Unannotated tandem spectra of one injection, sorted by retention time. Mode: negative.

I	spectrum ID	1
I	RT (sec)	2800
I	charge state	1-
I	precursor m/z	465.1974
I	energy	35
# mass|INTENSITY
221.078|29
293.114|23
311.003|123
419.142|999
//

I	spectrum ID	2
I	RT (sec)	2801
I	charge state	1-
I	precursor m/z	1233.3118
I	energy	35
# mass|INTENSITY
551.212|176
639.332|999
697.074|189
701.632|101
901.459|118
920.167|84
932.178|506
933.328|299
938.290|241
949.616|312
1102.227|112
1112.141|85
1212.971|255
1213.633|593
//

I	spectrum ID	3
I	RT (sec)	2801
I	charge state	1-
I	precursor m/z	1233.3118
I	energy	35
# mass|INTENSITY
497.204|113
638.503|385
639.138|768
640.254|506
770.493|503
880.174|297
934.216|187
976.181|460
1189.566|999
//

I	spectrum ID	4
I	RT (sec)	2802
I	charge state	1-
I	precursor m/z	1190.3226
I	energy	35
# mass|INTENSITY
462.931|167
493.060|148
595.268|184
601.192|161
643.293|91
653.567|135
827.424|32
897.434|141
933.578|193
1010.465|38
1013.048|164
1127.445|149
1145.268|208
1157.612|999
//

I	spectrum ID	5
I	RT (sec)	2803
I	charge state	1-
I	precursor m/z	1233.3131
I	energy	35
# mass|INTENSITY
640.276|147
646.946|355
670.309|273
1113.846|196
1189.483|999
1202.872|331
//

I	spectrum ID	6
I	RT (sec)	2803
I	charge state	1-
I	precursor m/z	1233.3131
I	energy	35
# mass|INTENSITY
377.403|186
553.144|104
566.490|511
643.223|277
750.607|233
771.274|503
908.326|999
935.059|191
941.105|74
1145.956|111
1190.465|260
1191.107|156
1211.264|790
//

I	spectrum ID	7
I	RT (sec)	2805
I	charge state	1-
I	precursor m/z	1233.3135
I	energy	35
# mass|INTENSITY
535.173|249
638.234|264
639.132|410
705.249|169
742.426|665
924.504|231
982.385|248
1199.298|158
1201.969|736
1211.985|999
1216.982|643
//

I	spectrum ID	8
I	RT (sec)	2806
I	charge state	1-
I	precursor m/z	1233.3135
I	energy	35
# mass|INTENSITY
640.276|338
880.088|196
918.378|192
925.213|204
1030.836|113
1077.062|527
1091.097|999
1190.210|211
1191.485|303
1216.532|99
1217.595|257
//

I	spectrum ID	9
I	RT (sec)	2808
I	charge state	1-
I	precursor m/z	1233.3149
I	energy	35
# mass|INTENSITY
589.192|195
639.331|264
640.566|94
708.246|159
739.343|174
917.072|133
964.050|98
968.908|199
1019.244|204
1191.097|270
1202.072|117
1212.722|233
1216.582|999
1217.510|190
//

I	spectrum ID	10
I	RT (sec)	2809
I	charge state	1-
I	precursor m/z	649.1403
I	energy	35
# mass|INTENSITY
443.302|24
487.401|23
605.300|999
631.178|23
//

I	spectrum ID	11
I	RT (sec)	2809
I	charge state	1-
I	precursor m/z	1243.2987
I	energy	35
# mass|INTENSITY
413.179|371
442.190|247
468.254|229
499.011|469
516.115|460
645.353|280
646.134|236
646.918|999
648.290|209
649.260|234
1120.510|223
1122.135|222
1169.599|364
1211.531|518
//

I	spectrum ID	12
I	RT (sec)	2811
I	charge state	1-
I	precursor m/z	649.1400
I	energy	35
# mass|INTENSITY
605.234|999
//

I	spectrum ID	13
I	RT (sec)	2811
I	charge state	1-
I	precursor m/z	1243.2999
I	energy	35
# mass|INTENSITY
410.048|999
455.227|125
618.243|380
637.328|118
646.006|598
648.025|815
649.251|266
807.339|544
910.228|345
972.094|620
1076.654|153
1157.754|526
1206.551|239
1225.610|538
//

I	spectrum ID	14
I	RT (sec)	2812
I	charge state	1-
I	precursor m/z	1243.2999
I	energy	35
# mass|INTENSITY
396.088|200
398.087|209
418.098|213
605.198|202
681.594|231
800.236|207
909.624|174
931.412|999
1068.359|373
1181.416|183
1182.286|207
1199.271|607
1210.288|245
1226.550|333
//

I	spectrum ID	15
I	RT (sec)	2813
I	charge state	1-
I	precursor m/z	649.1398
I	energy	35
# mass|INTENSITY
605.192|999
//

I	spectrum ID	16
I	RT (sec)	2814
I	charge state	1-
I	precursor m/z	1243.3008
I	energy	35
# mass|INTENSITY
387.218|99
399.198|97
517.150|48
647.808|136
905.440|291
913.408|61
944.800|67
1069.309|125
1154.639|155
1199.359|999
1225.727|134
//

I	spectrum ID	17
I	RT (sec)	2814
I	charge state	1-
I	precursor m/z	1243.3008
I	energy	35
# mass|INTENSITY
593.125|342
605.174|695
618.039|470
647.124|295
649.340|360
743.467|480
821.098|312
887.439|581
946.237|902
967.604|309
1152.601|382
1181.053|507
1211.551|611
1225.458|999
//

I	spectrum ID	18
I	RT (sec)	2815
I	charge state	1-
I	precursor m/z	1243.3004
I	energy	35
# mass|INTENSITY
593.044|440
605.200|607
706.691|312
725.452|805
726.456|167
737.639|239
787.621|239
931.257|999
1080.949|303
1081.695|293
1175.500|280
1181.783|159
1199.238|996
1225.687|217
//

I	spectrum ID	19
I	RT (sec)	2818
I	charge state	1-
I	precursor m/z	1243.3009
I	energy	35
# mass|INTENSITY
634.449|178
725.464|169
743.300|279
813.343|132
856.494|158
860.516|281
910.267|148
932.342|377
936.328|151
1054.351|220
1196.448|305
1200.298|504
1213.627|666
1219.397|999
//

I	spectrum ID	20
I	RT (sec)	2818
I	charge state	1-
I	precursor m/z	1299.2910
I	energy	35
# mass|INTENSITY
621.424|258
1026.636|356
1107.574|390
1123.720|999
1234.162|390
1264.307|379
1270.458|577
1281.826|272
//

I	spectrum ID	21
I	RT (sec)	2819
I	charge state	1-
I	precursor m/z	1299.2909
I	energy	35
# mass|INTENSITY
707.448|289
735.328|999
//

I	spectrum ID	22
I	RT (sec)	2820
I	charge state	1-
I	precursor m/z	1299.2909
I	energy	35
# mass|INTENSITY
1049.151|529
1182.509|162
1269.145|999
//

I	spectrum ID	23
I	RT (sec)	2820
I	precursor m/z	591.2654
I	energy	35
# mass|INTENSITY
335.202|31
415.343|41
485.392|24
503.098|22
509.325|59
511.330|79
529.270|24
531.350|183
547.295|34
555.335|67
572.241|40
573.427|999
//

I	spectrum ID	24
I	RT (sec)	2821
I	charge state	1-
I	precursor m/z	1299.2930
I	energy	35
# mass|INTENSITY
1255.422|999
//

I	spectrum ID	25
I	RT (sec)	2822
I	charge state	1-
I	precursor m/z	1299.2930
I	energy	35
# mass|INTENSITY
818.067|204
1063.515|460
1138.724|999
1175.400|649
1255.730|229
//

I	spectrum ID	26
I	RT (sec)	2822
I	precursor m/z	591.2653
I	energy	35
# mass|INTENSITY
173.093|62
175.041|48
191.031|59
333.211|22
415.258|94
468.920|23
473.343|44
509.108|96
530.561|67
531.474|107
547.274|51
555.528|37
561.185|54
573.259|999
//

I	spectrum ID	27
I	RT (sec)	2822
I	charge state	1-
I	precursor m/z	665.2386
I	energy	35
# mass|INTENSITY
621.342|999
//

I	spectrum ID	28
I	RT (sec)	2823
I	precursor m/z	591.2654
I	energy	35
# mass|INTENSITY
173.032|30
174.966|48
335.219|24
403.206|28
414.276|22
415.390|99
473.157|43
511.386|48
531.422|219
555.277|47
573.414|999
//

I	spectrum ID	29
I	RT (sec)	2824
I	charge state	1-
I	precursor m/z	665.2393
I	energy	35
# mass|INTENSITY
275.212|49
379.346|46
487.371|118
488.474|136
489.512|438
507.492|75
513.584|44
603.352|67
605.309|39
619.044|42
621.292|999
646.365|59
647.355|387
648.016|42
//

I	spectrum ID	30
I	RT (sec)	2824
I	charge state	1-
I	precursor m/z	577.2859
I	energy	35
# mass|INTENSITY
269.096|134
289.276|55
373.311|116
503.446|20
517.455|49
529.353|32
531.339|999
533.325|29
535.422|41
547.115|22
549.279|46
558.615|25
559.503|99
//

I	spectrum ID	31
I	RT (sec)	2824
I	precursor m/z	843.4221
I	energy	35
# mass|INTENSITY
343.301|24
504.883|33
505.572|171
663.542|48
666.351|41
667.437|422
737.574|23
781.446|51
783.441|54
799.337|66
807.380|75
824.587|144
825.532|999
//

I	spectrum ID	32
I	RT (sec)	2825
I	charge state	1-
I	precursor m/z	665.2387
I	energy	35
# mass|INTENSITY
233.093|39
340.016|53
367.152|27
489.377|213
507.365|134
521.323|37
533.383|36
549.296|37
603.340|70
605.469|81
619.187|50
621.396|999
629.337|28
647.461|417
//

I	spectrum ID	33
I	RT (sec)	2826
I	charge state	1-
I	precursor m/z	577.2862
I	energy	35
# mass|INTENSITY
269.084|214
373.334|245
395.395|46
411.249|52
415.309|39
417.769|38
445.479|54
457.315|29
517.482|305
531.423|999
533.277|51
535.356|148
559.376|119
562.255|49
//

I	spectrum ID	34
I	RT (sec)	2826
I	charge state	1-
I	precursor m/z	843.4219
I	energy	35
# mass|INTENSITY
343.296|30
505.490|133
663.421|70
666.453|43
667.489|358
681.506|31
763.593|40
781.576|46
798.767|41
799.502|119
807.572|44
811.345|46
824.601|188
825.522|999
//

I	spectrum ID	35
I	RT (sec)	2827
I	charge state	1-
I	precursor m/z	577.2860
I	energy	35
# mass|INTENSITY
216.901|167
269.138|999
289.104|206
355.290|103
361.129|123
373.364|276
413.264|161
431.027|251
447.251|110
517.482|950
531.432|225
532.959|100
535.562|109
559.514|661
//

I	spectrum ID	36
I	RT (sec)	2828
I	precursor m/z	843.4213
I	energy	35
# mass|INTENSITY
505.542|151
649.441|46
663.546|48
666.445|58
667.504|450
681.604|35
763.552|34
781.532|40
783.371|32
799.258|128
807.463|47
813.558|28
824.767|204
825.534|999
//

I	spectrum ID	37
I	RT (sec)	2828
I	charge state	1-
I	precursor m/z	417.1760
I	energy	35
# mass|INTENSITY
153.000|128
240.988|126
255.304|954
309.975|670
311.219|216
317.208|114
331.149|270
345.381|322
371.437|127
373.100|247
387.418|347
389.180|193
399.420|999
401.955|393
//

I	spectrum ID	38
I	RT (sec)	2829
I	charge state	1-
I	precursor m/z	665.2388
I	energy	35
# mass|INTENSITY
388.380|111
479.499|110
485.493|175
489.542|317
490.387|483
504.346|219
593.753|138
605.746|815
622.302|368
624.370|211
629.455|178
630.425|152
647.433|999
648.403|747
//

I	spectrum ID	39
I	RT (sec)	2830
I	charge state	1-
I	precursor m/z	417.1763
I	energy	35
# mass|INTENSITY
203.089|45
237.098|33
329.248|28
371.147|999
373.311|20
399.244|55
//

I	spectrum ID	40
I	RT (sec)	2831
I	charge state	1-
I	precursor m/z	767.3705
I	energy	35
# mass|INTENSITY
591.258|34
607.359|64
609.360|33
645.338|39
651.404|24
665.527|21
707.318|64
719.372|29
723.434|999
725.521|56
749.243|67
//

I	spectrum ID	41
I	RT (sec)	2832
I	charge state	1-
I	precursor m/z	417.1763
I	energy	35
# mass|INTENSITY
153.043|33
203.137|65
213.030|140
219.208|57
241.143|58
269.198|56
295.133|41
311.003|49
352.776|38
371.079|999
371.714|50
373.108|38
400.128|39
402.323|82
//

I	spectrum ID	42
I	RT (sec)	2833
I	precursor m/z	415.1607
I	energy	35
# mass|INTENSITY
195.971|320
211.109|999
241.150|770
253.146|333
271.168|335
286.717|330
323.060|132
355.128|590
359.267|267
371.460|247
381.059|178
386.408|144
397.365|499
400.078|510
//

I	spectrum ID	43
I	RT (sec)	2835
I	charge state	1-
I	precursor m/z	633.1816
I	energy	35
# mass|INTENSITY
307.075|364
413.353|22
427.242|999
453.231|536
457.409|22
471.191|522
487.291|25
530.656|21
561.304|28
573.335|29
588.647|25
589.834|21
591.449|40
615.334|49
//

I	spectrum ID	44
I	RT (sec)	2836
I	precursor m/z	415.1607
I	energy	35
# mass|INTENSITY
143.071|200
180.832|171
195.981|999
210.954|930
241.107|347
271.000|338
329.272|246
353.049|302
355.136|325
369.265|357
371.449|568
387.391|354
397.282|522
400.226|832
//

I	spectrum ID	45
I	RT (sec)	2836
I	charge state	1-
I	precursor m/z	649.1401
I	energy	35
# mass|INTENSITY
315.157|999
357.215|151
477.384|146
489.433|155
501.209|164
525.393|168
571.242|217
589.420|225
591.377|323
606.332|280
607.335|575
615.478|185
632.356|245
633.392|755
//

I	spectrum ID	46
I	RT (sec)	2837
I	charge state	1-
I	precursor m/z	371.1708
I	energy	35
# mass|INTENSITY
112.866|50
130.932|23
143.052|29
149.062|47
160.903|153
202.959|305
220.854|60
233.142|25
311.113|999
329.205|254
353.288|56
//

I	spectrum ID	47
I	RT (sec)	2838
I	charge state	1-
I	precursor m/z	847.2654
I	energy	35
# mass|INTENSITY
371.166|41
431.243|301
432.297|50
467.408|45
519.366|50
669.294|62
670.307|62
671.324|75
758.439|40
784.561|52
802.339|999
803.404|196
828.615|120
829.555|66
//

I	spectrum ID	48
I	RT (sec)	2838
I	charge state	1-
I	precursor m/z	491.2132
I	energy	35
# mass|INTENSITY
285.255|34
287.128|22
310.992|25
445.295|999
473.319|31
//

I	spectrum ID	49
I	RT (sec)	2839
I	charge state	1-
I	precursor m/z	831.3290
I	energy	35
# mass|INTENSITY
371.087|231
417.309|103
463.112|176
505.363|338
523.273|163
622.399|93
625.261|88
668.169|67
669.366|999
745.463|75
786.485|253
787.396|512
812.302|200
813.345|395
//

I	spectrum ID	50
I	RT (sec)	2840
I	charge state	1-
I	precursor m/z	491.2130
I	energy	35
# mass|INTENSITY
311.054|31
445.235|999
//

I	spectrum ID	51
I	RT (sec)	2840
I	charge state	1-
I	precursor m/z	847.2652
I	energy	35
# mass|INTENSITY
371.073|44
431.229|188
519.135|89
563.420|50
587.496|55
669.617|63
670.580|64
671.726|105
784.369|102
801.257|72
802.532|999
803.392|227
828.455|238
829.650|44
//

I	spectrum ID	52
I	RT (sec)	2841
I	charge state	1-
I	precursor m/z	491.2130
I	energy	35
# mass|INTENSITY
311.135|30
445.283|999
//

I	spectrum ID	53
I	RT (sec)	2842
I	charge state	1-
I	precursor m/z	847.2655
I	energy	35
# mass|INTENSITY
431.144|142
519.232|54
653.440|41
670.365|48
677.414|39
685.249|44
760.085|37
775.511|37
785.747|37
802.448|999
803.338|174
811.423|38
828.612|339
829.610|80
//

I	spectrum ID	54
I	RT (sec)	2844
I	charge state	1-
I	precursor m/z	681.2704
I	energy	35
# mass|INTENSITY
405.297|51
447.418|29
451.331|21
491.230|27
523.262|90
545.300|23
589.374|82
620.456|169
621.351|999
631.391|91
648.476|61
649.454|155
662.539|60
663.334|490
//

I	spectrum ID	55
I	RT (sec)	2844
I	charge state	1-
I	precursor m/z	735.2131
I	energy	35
# mass|INTENSITY
269.096|167
465.353|37
545.325|279
563.251|999
591.383|63
633.477|38
657.324|30
675.303|35
717.301|134
//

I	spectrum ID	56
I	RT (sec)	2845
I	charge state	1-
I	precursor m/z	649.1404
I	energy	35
# mass|INTENSITY
329.184|252
447.026|177
489.761|184
491.769|404
492.399|999
533.309|199
545.303|274
563.102|114
589.483|157
595.326|151
604.749|304
605.382|845
621.292|687
631.318|580
//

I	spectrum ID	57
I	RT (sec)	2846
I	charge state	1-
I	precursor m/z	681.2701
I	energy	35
# mass|INTENSITY
405.370|32
447.290|29
491.370|21
523.203|104
589.288|93
620.478|158
621.319|999
631.383|80
648.316|51
649.400|127
662.511|61
663.320|480
//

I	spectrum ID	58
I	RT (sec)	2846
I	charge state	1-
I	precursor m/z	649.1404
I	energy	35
# mass|INTENSITY
190.896|196
315.259|512
474.267|229
475.365|949
492.487|145
519.500|147
533.816|172
589.528|261
591.322|999
604.883|171
607.010|621
633.553|831
636.126|310
637.520|220
//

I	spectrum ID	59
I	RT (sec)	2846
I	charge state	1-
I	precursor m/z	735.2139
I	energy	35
# mass|INTENSITY
269.166|177
465.260|38
545.266|262
563.223|999
591.341|41
633.359|23
657.379|32
675.126|28
717.266|143
//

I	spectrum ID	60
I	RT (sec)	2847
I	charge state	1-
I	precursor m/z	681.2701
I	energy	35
# mass|INTENSITY
405.306|30
447.307|34
491.213|28
523.319|86
545.305|21
589.262|94
620.508|133
621.328|999
631.457|83
648.267|43
649.327|154
662.902|178
663.504|352
//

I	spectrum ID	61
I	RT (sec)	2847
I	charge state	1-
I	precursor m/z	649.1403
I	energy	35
# mass|INTENSITY
464.451|97
471.425|112
487.536|204
491.074|488
492.420|999
580.386|151
586.393|152
587.428|163
600.239|177
601.489|118
603.740|105
605.348|797
621.291|396
631.177|787
//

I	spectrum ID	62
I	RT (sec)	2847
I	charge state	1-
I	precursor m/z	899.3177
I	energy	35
# mass|INTENSITY
282.195|199
467.176|210
554.373|206
677.392|253
722.108|149
727.880|168
781.221|235
811.377|265
837.017|173
853.536|269
855.043|999
862.358|324
880.663|369
881.356|606
//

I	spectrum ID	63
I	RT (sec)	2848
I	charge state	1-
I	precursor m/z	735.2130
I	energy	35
# mass|INTENSITY
269.029|178
465.289|31
545.233|301
563.250|999
591.388|28
633.480|22
657.312|33
675.162|35
717.339|147
//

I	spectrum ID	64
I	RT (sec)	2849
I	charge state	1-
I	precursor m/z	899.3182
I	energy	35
# mass|INTENSITY
457.394|229
467.312|285
587.319|224
653.614|231
722.537|256
799.501|489
809.405|255
813.563|275
837.318|463
839.066|437
855.190|999
879.606|225
880.512|489
881.417|478
//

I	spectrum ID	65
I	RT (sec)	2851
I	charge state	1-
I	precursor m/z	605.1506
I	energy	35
# mass|INTENSITY
269.068|88
473.343|22
545.291|951
563.256|999
//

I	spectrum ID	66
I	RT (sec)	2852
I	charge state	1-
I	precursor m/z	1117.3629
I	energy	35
# mass|INTENSITY
587.481|443
668.498|341
679.257|926
801.253|439
841.261|401
965.543|999
979.277|137
1045.729|639
1085.454|304
1098.472|372
1099.525|144
//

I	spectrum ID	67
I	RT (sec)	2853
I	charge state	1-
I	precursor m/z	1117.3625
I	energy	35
# mass|INTENSITY
587.464|165
773.216|197
791.164|129
815.159|659
845.428|487
847.873|453
872.428|102
981.799|462
995.668|407
1031.309|140
1073.542|379
1085.218|999
//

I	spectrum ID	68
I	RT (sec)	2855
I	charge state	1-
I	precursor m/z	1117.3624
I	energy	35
# mass|INTENSITY
441.975|521
607.461|153
649.197|266
841.607|999
874.666|829
935.589|199
958.724|565
995.175|338
1007.384|363
1067.252|266
1099.219|858
//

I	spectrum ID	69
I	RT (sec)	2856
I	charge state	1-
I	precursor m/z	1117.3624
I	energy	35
# mass|INTENSITY
527.646|118
587.179|289
911.246|332
928.336|283
986.565|156
996.095|370
1001.623|203
1030.551|123
1068.316|80
1074.382|245
1086.059|185
1086.809|410
1100.862|999
//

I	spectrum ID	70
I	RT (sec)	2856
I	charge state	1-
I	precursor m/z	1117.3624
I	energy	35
# mass|INTENSITY
457.380|274
467.484|340
605.332|777
606.352|634
719.315|275
911.527|219
943.330|580
943.967|170
957.881|232
1032.498|381
1073.854|263
1075.405|999
1087.396|525
1108.604|208
//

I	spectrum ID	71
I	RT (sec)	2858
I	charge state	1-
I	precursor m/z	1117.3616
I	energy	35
# mass|INTENSITY
800.269|324
841.661|579
940.687|351
942.250|302
956.569|569
1074.478|999
1086.375|446
1099.812|759
//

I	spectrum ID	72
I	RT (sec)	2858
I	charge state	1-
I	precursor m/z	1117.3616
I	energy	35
# mass|INTENSITY
468.442|157
575.487|287
605.332|908
606.319|999
842.802|149
843.568|163
943.613|118
997.411|249
1014.569|169
1033.431|275
1074.169|207
1075.396|322
1088.122|154
1101.389|406
//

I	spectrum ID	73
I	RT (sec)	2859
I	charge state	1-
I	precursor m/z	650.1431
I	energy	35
# mass|INTENSITY
323.222|109
443.234|242
469.269|275
470.401|190
479.549|155
487.263|873
492.306|652
493.359|326
511.003|98
589.593|159
605.294|999
617.344|100
621.322|286
631.321|542
//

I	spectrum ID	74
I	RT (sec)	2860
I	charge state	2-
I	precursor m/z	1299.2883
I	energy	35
# mass|INTENSITY
1301.453|999
//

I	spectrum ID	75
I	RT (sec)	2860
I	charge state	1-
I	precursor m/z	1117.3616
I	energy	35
# mass|INTENSITY
920.022|780
927.627|284
982.650|506
986.086|350
1074.705|449
1098.613|518
1100.406|999
//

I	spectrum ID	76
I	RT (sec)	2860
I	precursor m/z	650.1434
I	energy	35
# mass|INTENSITY
323.051|162
443.328|96
444.340|119
469.012|109
485.040|82
487.230|340
488.173|93
576.023|85
590.299|99
606.254|999
620.223|167
629.594|75
631.353|110
632.383|280
//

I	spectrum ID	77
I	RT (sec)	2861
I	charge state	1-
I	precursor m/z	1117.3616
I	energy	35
# mass|INTENSITY
467.265|79
468.321|103
501.537|52
545.041|37
605.275|831
606.209|999
648.502|36
651.384|95
841.621|37
935.237|81
1038.355|36
1073.863|37
1100.741|103
1101.515|64
//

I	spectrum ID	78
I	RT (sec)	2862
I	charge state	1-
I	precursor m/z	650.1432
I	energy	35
# mass|INTENSITY
443.198|180
469.552|351
487.071|151
513.117|160
566.328|383
590.363|556
606.578|999
621.495|279
622.478|495
632.373|468
//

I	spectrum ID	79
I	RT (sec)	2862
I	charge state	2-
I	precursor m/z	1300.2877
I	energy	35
# mass|INTENSITY
605.423|999
//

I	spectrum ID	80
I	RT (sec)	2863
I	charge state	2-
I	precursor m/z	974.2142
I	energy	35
# mass|INTENSITY
467.404|999
468.423|113
541.554|75
561.251|97
563.468|87
663.544|92
697.344|63
779.645|110
797.532|154
811.081|68
830.583|60
929.411|96
941.262|60
955.316|137
//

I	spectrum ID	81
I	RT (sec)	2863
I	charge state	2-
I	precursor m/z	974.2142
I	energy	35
# mass|INTENSITY
388.875|79
467.269|142
468.245|278
605.249|999
607.724|116
798.311|141
799.219|99
812.638|78
898.793|122
902.568|46
914.408|160
930.241|327
1298.781|564
1299.455|60
//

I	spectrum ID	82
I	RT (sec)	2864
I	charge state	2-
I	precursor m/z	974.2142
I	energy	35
# mass|INTENSITY
325.262|166
467.493|999
494.409|342
505.376|159
605.340|814
606.369|372
620.048|195
637.418|286
799.419|669
833.360|154
916.668|305
956.282|634
957.343|510
1300.220|163
//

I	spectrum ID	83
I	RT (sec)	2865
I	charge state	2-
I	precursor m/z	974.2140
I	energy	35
# mass|INTENSITY
467.465|999
553.615|458
588.353|165
677.588|119
724.429|519
750.569|255
797.463|512
798.433|115
811.305|407
868.151|236
882.368|304
929.694|489
941.706|115
954.154|255
//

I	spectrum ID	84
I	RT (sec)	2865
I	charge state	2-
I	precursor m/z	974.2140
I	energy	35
# mass|INTENSITY
458.222|381
605.154|999
606.239|188
607.527|204
619.704|664
667.600|309
760.401|185
799.350|234
855.618|711
871.528|408
872.382|498
886.363|605
928.466|174
956.513|248
//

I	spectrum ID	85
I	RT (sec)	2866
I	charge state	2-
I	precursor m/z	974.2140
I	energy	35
# mass|INTENSITY
373.496|308
468.449|502
485.446|291
605.379|784
607.376|336
613.368|999
625.308|188
721.868|824
799.522|186
855.458|508
931.615|373
939.423|438
956.703|253
1296.454|215
//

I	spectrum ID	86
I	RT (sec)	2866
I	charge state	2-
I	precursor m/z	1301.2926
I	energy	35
# mass|INTENSITY
606.529|451
1213.083|999
1213.981|444
//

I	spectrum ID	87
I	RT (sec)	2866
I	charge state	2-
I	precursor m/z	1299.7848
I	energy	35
# mass|INTENSITY
455.692|39
563.543|65
605.266|999
649.084|216
1210.989|113
1254.824|117
//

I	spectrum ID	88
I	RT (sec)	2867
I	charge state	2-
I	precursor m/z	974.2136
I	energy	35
# mass|INTENSITY
445.009|285
617.749|623
679.312|939
697.528|999
925.129|118
938.418|240
941.052|184
955.471|162
956.588|687
//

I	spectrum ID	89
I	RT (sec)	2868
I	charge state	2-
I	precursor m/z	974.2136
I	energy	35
# mass|INTENSITY
497.721|212
605.340|294
648.888|175
650.480|346
660.979|249
798.665|285
844.498|522
954.222|854
1298.922|999
//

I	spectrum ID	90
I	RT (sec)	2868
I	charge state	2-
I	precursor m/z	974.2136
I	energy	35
# mass|INTENSITY
318.775|298
325.606|311
444.414|343
533.500|212
605.363|384
606.520|341
655.411|850
698.028|197
755.384|254
781.562|274
829.214|999
894.032|945
930.441|945
//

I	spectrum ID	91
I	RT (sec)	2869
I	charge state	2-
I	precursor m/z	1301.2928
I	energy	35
# mass|INTENSITY
605.450|999
1071.341|499
1088.980|597
//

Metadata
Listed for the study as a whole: Petroselinum crispum, blank sample
Acquired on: LTQ-FT (Thermo Fisher Scientific)
Sample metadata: cultivar: Paramount; treatment: cultivation shelf grown, 15N labeled; organism: Petroselinum crispum; tissue: shoot
Project: LC-MS analysis of parsley
Accession: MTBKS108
